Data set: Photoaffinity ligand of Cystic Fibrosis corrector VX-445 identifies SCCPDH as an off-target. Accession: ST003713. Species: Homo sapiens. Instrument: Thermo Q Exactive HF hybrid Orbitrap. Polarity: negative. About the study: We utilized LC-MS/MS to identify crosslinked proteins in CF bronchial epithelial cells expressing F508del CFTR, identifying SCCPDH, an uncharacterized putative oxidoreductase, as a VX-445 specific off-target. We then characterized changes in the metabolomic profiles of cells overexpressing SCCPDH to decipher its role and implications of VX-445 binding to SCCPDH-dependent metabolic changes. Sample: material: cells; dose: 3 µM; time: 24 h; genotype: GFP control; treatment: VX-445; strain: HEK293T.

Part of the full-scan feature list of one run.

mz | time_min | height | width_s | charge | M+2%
273.038 | 8.93 | 7.7e4 | 12 | 1 | -
187.120 | 8.95 | 2.8e4 | 5 | - | -
191.067 | 8.97 | 2.5e4 | 4 | - | -
132.867 | 8.98 | 6.5e4 | 33 | - | -
398.026 | 9.00 | 7.9e4 | 7 | - | -
405.092 | 9.04 | 2.1e5 | 5 | 1 | -
308.118 | 9.05 | 5.4e4 | 5 | - | -
116.928 | 9.10 | 1.3e5 | 23 | - | -
133.013 | 9.11 | 1.2e5 | 21 | - | -
274.021 | 9.11 | 2.6e4 | 9 | - | -
252.039 | 9.11 | 6.1e4 | 8 | - | -
112.985 | 9.12 | 2.2e5 | 4 | - | -
133.013 | 9.13 | 1.2e5 | 3 | - | -
93.046 | 9.13 | 3.6e4 | 7 | - | -
343.126 | 9.13 | 2.3e4 | 6 | - | -
467.035 | 9.13 | 3.4e4 | 8 | - | -
131.082 | 9.14 | 2.2e5 | 5 | 1 | -
174.107 | 9.14 | 6.1e4 | 6 | - | -
112.985 | 9.14 | 2.1e5 | 8 | - | -
271.081 | 9.14 | 3.4e4 | 5 | - | -
391.040 | 9.14 | 3.3e4 | 7 | - | -
489.017 | 9.14 | 2.9e4 | 7 | - | -
241.092 | 9.14 | 2.7e4 | 6 | - | -
156.077 | 9.14 | 2.4e4 | 6 | - | -
293.063 | 9.15 | 2.4e4 | 6 | - | -
109.040 | 9.15 | 3.5e4 | 105 | - | -
378.081 | 9.16 | 2.4e4 | 4 | - | -
229.046 | 9.17 | 5.4e4 | 6 | 1 | -
247.057 | 9.18 | 1.6e5 | 6 | - | -
280.104 | 9.18 | 3.3e4 | 5 | - | -
91.030 | 9.19 | 2.7e4 | 80 | - | -
450.173 | 9.20 | 6.5e4 | 5 | - | -
231.027 | 9.20 | 5.5e4 | 6 | - | -
420.022 | 9.25 | 6.9e4 | 8 | 1 | -
241.012 | 9.26 | 9.1e4 | 5 | 1 | -
323.048 | 9.26 | 2.9e4 | 7 | - | -
338.988 | 9.26 | 2.8e4 | 6 | - | -
187.941 | 9.27 | 3.3e4 | 76 | - | -
278.993 | 9.27 | 2.4e4 | 6 | - | -
460.028 | 9.28 | 1.1e5 | 7 | 1 | -
579.987 | 9.29 | 2.8e4 | 7 | - | -
384.033 | 9.29 | 2.6e4 | 7 | - | -
422.088 | 9.30 | 9.2e4 | 6 | - | -
482.010 | 9.30 | 3.9e4 | 7 | - | -
191.019 | 9.31 | 1.8e5 | 30 | - | -
134.046 | 9.33 | 6.7e4 | 9 | - | -
341.004 | 9.33 | 2.4e4 | 54 | - | -
159.965 | 9.33 | 2.6e4 | 12 | - | -
134.865 | 9.33 | 2.4e4 | 37 | - | -
267.072 | 9.34 | 2.7e4 | 21 | - | -
116.928 | 9.35 | 1.7e5 | 44 | - | -
194.946 | 9.35 | 1.7e5 | 17 | - | -
133.013 | 9.35 | 1.5e5 | 8 | - | -
213.085 | 9.35 | 3.9e4 | 5 | - | -
135.029 | 9.35 | 3.0e4 | 6 | - | -
112.985 | 9.36 | 2.2e5 | 18 | 1 | -
191.019 | 9.36 | 1.9e5 | 3 | - | -
107.025 | 9.36 | 5.0e4 | 116 | - | -
336.887 | 9.36 | 4.0e4 | 36 | - | -
266.088 | 9.38 | 2.2e4 | 4 | - | -
225.099 | 9.38 | 4.9e4 | 6 | 1 | -
171.006 | 9.39 | 1.2e5 | 5 | - | -
336.051 | 9.39 | 2.3e4 | 4 | - | -
174.955 | 9.39 | 1.6e5 | 48 | - | -
370.031 | 9.40 | 2.4e4 | 6 | - | -
392.013 | 9.40 | 2.8e4 | 5 | - | -
191.019 | 9.42 | 2.0e5 | 21 | - | -
371.015 | 9.43 | 4.2e4 | 6 | - | -
133.013 | 9.44 | 8.4e4 | 10 | - | -
131.082 | 9.44 | 5.3e4 | 6 | - | -
356.999 | 9.46 | 8.2e4 | 27 | - | -
95.025 | 9.46 | 2.9e4 | 122 | - | -
334.126 | 9.48 | 3.9e4 | 5 | 1 | -
220.988 | 9.53 | 2.3e4 | 47 | - | -
549.168 | 9.58 | 2.2e4 | 6 | 1 | -
784.152 | 9.60 | 3.5e4 | 7 | 1 | -
387.010 | 9.63 | 2.7e4 | 13 | - | -
348.001 | 9.63 | 2.7e4 | 5 | - | -
289.033 | 9.65 | 1.3e5 | 11 | 1 | -
132.867 | 9.65 | 7.0e4 | 37 | - | -
134.864 | 9.68 | 4.0e4 | 37 | - | -
434.864 | 9.68 | 3.2e4 | 29 | - | -
194.946 | 9.69 | 1.7e5 | 30 | - | -
106.041 | 9.72 | 7.3e4 | 3 | - | -
191.019 | 9.78 | 1.8e5 | 4 | - | -
394.059 | 9.78 | 2.6e4 | 7 | - | -
112.985 | 9.79 | 2.2e5 | 30 | - | -
134.046 | 9.79 | 1.5e5 | 19 | 1 | -
174.955 | 9.82 | 2.1e5 | 28 | - | -
382.550 | 9.86 | 2.8e4 | 10 | 2 | -
373.102 | 9.88 | 6.1e4 | 6 | - | -
354.061 | 9.93 | 1.3e5 | 5 | 1 | -
261.109 | 9.93 | 1.2e5 | 6 | 1 | -
449.153 | 9.93 | 5.8e4 | 5 | 1 | -
359.086 | 9.93 | 2.4e4 | 5 | - | -
475.091 | 9.94 | 2.5e4 | 8 | - | -
782.063 | 9.94 | 4.1e4 | 6 | 1 | -
761.084 | 9.95 | 6.6e4 | 7 | - | -
730.091 | 9.95 | 5.7e4 | 6 | - | -
858.058 | 9.95 | 3.6e4 | 6 | 1 | -
